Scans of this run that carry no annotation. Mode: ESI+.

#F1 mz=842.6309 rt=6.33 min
125.0000; 6
184.0728; 165
784.5861; 192
839.9343; 9
842.6267; 999

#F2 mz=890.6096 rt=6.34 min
184.0718; 23
219.1741; 37
342.3046; 26
613.5536; 999
614.5640; 31
629.5508; 138
630.5524; 689
705.5906; 31
707.5565; 219
772.5695; 26
831.5473; 221
832.5763; 77
832.6321; 20
873.5798; 292

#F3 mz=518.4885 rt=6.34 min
159.0668; 39
250.2442; 23
250.2558; 48
262.2525; 702
264.2771; 16
280.2628; 125
381.3052; 87
441.3212; 28
500.4805; 64
518.4952; 999

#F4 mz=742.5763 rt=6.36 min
184.0728; 55
313.2730; 35
314.2769; 47
315.2784; 24
599.5036; 81
600.5068; 117
601.5122; 999

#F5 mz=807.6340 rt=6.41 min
124.9984; 8
184.0725; 359
185.0756; 11
624.4993; 12
734.5787; 21
748.4997; 15
749.6167; 22
807.6260; 999

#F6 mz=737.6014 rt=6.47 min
124.9994; 33
184.0727; 999
185.0756; 519
186.0771; 417
187.0803; 59
735.2215; 46

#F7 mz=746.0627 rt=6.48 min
124.9999; 21
184.0723; 999
185.0753; 180
186.0749; 46
573.4911; 21
584.5598; 27
603.5336; 20
697.4764; 42
698.4818; 37
734.5651; 277
735.5690; 289
736.5712; 36
746.0563; 56

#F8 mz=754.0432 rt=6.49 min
184.0718; 28
327.2902; 70
478.3279; 31
599.5042; 25
613.5188; 999
754.0445; 135

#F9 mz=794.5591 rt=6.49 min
184.0728; 643
185.0753; 78
186.0767; 26
605.5503; 987
607.5571; 25
609.5639; 45
651.5352; 85
652.5372; 144
653.5425; 999
735.5743; 45
736.5785; 279
777.5620; 86

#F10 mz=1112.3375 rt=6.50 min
184.0628; 37
184.0747; 63
551.5008; 34
697.4827; 58
706.5833; 58
734.5673; 901
735.5610; 96
735.5847; 26
735.6136; 53
756.5541; 999
757.5570; 200
761.5884; 111
768.5707; 61
782.5645; 20
782.5941; 31
1112.3521; 197

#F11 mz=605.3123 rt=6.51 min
117.0094; 54
265.2510; 26
267.2689; 20
347.1790; 16
575.3069; 312
605.3143; 999

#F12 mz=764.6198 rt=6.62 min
184.0730; 310
185.0754; 147
186.0767; 152
187.0802; 35
579.5345; 999
580.5369; 26
623.5232; 42

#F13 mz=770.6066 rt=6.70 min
184.0723; 210
627.5338; 31
628.5367; 52
629.5402; 360
770.5981; 999

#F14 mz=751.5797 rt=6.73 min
203.1792; 64
269.2259; 49
292.3002; 48
361.2744; 896
362.2782; 964
364.2618; 276
365.2652; 204
387.2902; 486
388.2939; 645
390.2775; 770
391.2814; 717
484.2832; 89
485.2863; 129
511.3021; 51
609.5230; 85
610.5283; 999
733.5372; 161
749.1443; 51

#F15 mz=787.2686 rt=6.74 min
86.0975; 29
124.9997; 69
184.0726; 999
185.0751; 417
522.3561; 25
523.3599; 34
785.0909; 161

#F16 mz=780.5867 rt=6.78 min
184.0731; 104
353.3042; 7
388.3000; 9
389.2958; 15
390.2938; 12
392.2869; 7
393.2879; 8
605.5505; 8
637.5591; 8
638.5630; 14
639.5429; 296
640.5277; 6
722.5957; 27
780.5845; 999

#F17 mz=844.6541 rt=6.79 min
184.0732; 127
703.5641; 29
786.6014; 999
787.6035; 30

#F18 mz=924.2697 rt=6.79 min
184.0735; 19
221.0858; 18
223.0607; 21
267.0015; 37
281.0482; 54
341.0181; 69
355.0711; 278
371.1021; 208
429.0903; 209
445.1214; 151
503.1048; 33
519.1385; 35
651.1520; 17
836.6210; 20
837.6328; 90
889.2294; 117
890.2481; 18
924.2719; 999

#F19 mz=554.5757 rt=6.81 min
252.2688; 36
264.2683; 395
268.3210; 30
280.3223; 338
282.2783; 48
298.3328; 51
506.5573; 29
518.5516; 88
536.5638; 999
554.5702; 256

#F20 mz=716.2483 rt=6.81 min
184.0723; 214
338.2790; 22
341.2931; 30
378.2686; 59
391.2740; 36
455.3297; 34
553.5084; 28
575.5070; 999
575.5703; 29
601.5095; 188
609.2477; 30
681.5485; 32
698.6147; 85

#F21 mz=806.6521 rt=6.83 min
184.0727; 617
577.5198; 28
578.5232; 88
607.5596; 66
621.5797; 210
651.5392; 342
665.5520; 665
666.5760; 29
719.5329; 34
719.5644; 58
721.5981; 43
748.5881; 999

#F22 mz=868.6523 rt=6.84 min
184.0722; 115
682.5723; 27
683.5893; 172
809.5565; 48
810.6017; 999

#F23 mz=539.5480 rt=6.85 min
252.2685; 45
253.2721; 45
264.2691; 466
265.2724; 512
282.2796; 62
283.2825; 77
491.5039; 38
503.5033; 146
521.5134; 999

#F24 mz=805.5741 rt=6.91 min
184.0730; 125
620.5696; 34
746.6078; 79
747.6110; 999
805.5849; 49

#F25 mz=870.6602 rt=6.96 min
184.0725; 142
685.6017; 46
812.6178; 567
870.6595; 999

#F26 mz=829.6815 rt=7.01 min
184.0728; 258
628.5421; 15
630.5657; 19
644.5698; 79
645.5885; 13
649.6293; 31
688.5961; 158
742.4758; 15
746.6096; 46
769.5952; 29
770.5184; 19
771.6068; 88
772.6248; 576
811.6885; 96
829.6737; 999

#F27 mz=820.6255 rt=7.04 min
184.0728; 177
679.5648; 61
762.6003; 999
820.6275; 665

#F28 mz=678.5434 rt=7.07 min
314.2732; 22
493.2425; 28
537.5233; 999
549.3035; 34
605.3744; 104
660.6185; 20
661.4344; 782
678.5360; 991

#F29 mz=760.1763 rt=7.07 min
184.0732; 999
185.0763; 152
619.5551; 36
742.6329; 45
758.2039; 28

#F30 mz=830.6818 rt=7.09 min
184.0724; 137
534.5281; 34
552.5338; 31
645.5800; 21
772.6208; 999

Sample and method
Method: QTOF positive mode
Run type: pooled QC
Data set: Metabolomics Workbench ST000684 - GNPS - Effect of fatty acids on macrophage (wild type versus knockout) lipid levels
